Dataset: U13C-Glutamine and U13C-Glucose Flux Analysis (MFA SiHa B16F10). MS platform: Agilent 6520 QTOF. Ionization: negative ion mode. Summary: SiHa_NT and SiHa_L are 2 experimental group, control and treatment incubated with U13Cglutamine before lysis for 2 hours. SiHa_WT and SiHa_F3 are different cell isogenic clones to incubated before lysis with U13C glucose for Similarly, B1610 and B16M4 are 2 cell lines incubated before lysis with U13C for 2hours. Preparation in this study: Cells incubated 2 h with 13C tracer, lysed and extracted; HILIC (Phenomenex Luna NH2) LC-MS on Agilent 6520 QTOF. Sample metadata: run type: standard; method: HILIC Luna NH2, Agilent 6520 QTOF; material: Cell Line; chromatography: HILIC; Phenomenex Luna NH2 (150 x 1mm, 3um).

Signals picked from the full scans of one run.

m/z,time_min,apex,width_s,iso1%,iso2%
630.765,24.97,1.0e3,16,-,-
407.280,24.98,2.3e3,75,-,-
321.870,24.98,1.2e3,10,-,-
276.880,24.98,1.1e3,17,-,-
278.930,25.00,1.3e3,46,-,-
235.920,25.00,9.8e2,20,-,-
514.334,25.02,1.7e3,99,-,-
288.906,25.03,2.3e3,11,-,-
355.856,25.03,9.5e2,26,-,-
552.798,25.07,2.0e3,9,-,-
295.888,25.07,1.2e3,8,-,-
1040.032,25.08,9.9e2,8,-,-
508.814,25.13,1.5e3,69,-,-
672.743,25.13,1.0e3,33,-,-
398.865,25.15,2.4e3,33,-,-
278.930,25.15,1.3e3,46,-,-
536.813,25.18,1.8e3,8,-,-
276.880,25.18,1.1e3,8,-,-
256.960,25.20,1.2e3,32,-,-
155.947,25.22,1.3e3,203,-,-
128.036,25.23,9.7e2,19,-,-
552.806,25.25,2.5e3,42,-,-
535.810,25.25,2.3e3,27,-,-
339.121,25.27,1.1e3,47,-,-
551.776,25.30,1.9e3,75,-,-
508.816,25.30,1.2e3,6,-,-
312.986,25.32,2.5e3,46,30,-
339.123,25.32,1.1e3,56,-,-
276.878,25.32,1.1e3,12,-,-
239.915,25.32,1.0e3,21,-,-
473.846,25.33,2.4e3,85,-,-
553.808,25.37,1.2e3,58,-,-
806.991,25.37,9.8e2,20,-,-
373.867,25.37,9.5e2,54,-,-
551.770,25.38,1.8e3,9,-,-
458.830,25.38,1.0e3,40,-,-
476.841,25.40,2.4e3,48,-,-
338.895,25.40,2.3e3,7,-,-
275.879,25.40,1.2e3,9,-,-
508.808,25.42,1.4e3,11,-,-
957.969,25.45,1.5e3,93,-,-
1040.041,25.47,1.0e3,28,43,-
210.933,25.47,1.0e3,47,-,-
628.746,25.48,2.3e3,29,52,-
612.787,25.50,1.8e3,94,-,-
413.833,25.52,2.5e3,7,-,-
457.832,25.52,1.2e3,48,-,-
630.768,25.52,1.2e3,12,51,-
276.883,25.52,1.1e3,7,-,-
511.293,25.52,9.5e2,36,-,-
533.814,25.53,1.5e3,76,-,-
293.046,25.53,9.4e2,35,-,-
1001.924,25.55,1.5e3,71,-,-
999.929,25.55,1.2e3,12,-,-
318.894,25.55,9.7e2,9,-,-
480.291,25.55,9.4e2,7,-,-
552.797,25.57,2.4e3,31,-,-
398.862,25.57,2.4e3,37,-,-
536.813,25.57,1.8e3,10,-,-
271.089,25.57,1.8e3,9,-,-
508.816,25.57,1.2e3,10,-,-
487.290,25.57,9.8e2,42,-,-
996.012,25.58,1.7e3,91,-,-
253.020,25.60,2.0e3,11,-,-
407.284,25.60,1.8e3,9,-,-
552.806,25.62,2.1e3,16,-,-
540.345,25.62,9.8e2,25,-,-
670.703,25.62,9.8e2,14,-,-
318.889,25.63,1.1e3,35,-,-
271.885,25.65,9.4e2,27,-,-
498.313,25.67,1.3e3,41,-,-
629.746,25.67,1.3e3,37,-,-
536.807,25.68,2.0e3,118,-,-
508.808,25.68,1.7e3,11,38,-
156.946,25.68,1.2e3,71,-,-
276.877,25.68,1.0e3,20,-,-
596.777,25.68,9.9e2,9,-,-
492.800,25.70,2.5e3,148,30,-
415.867,25.72,1.0e3,34,-,-
630.769,25.73,1.3e3,48,-,-
442.861,25.75,9.5e2,12,-,-
256.957,25.78,9.4e2,6,-,-
432.829,25.80,2.3e3,27,-,-
551.773,25.80,1.9e3,23,-,-
480.282,25.80,1.2e3,19,-,-
458.826,25.83,9.5e2,18,-,-
533.809,25.85,1.6e3,13,-,-
321.868,25.85,1.2e3,65,-,-
366.889,25.85,1.1e3,11,-,-
473.843,25.87,1.9e3,10,-,-
373.865,25.87,1.2e3,21,-,-
390.964,25.88,1.6e3,49,-,-
345.010,25.88,1.3e3,11,-,-
413.831,25.90,2.4e3,18,-,-
275.882,25.90,1.3e3,11,-,-
536.804,25.92,2.0e3,10,-,-
612.782,25.92,1.4e3,10,-,-
176.045,25.92,1.2e3,21,-,-
278.933,25.92,9.9e2,6,-,-
628.746,25.93,2.3e3,72,-,-
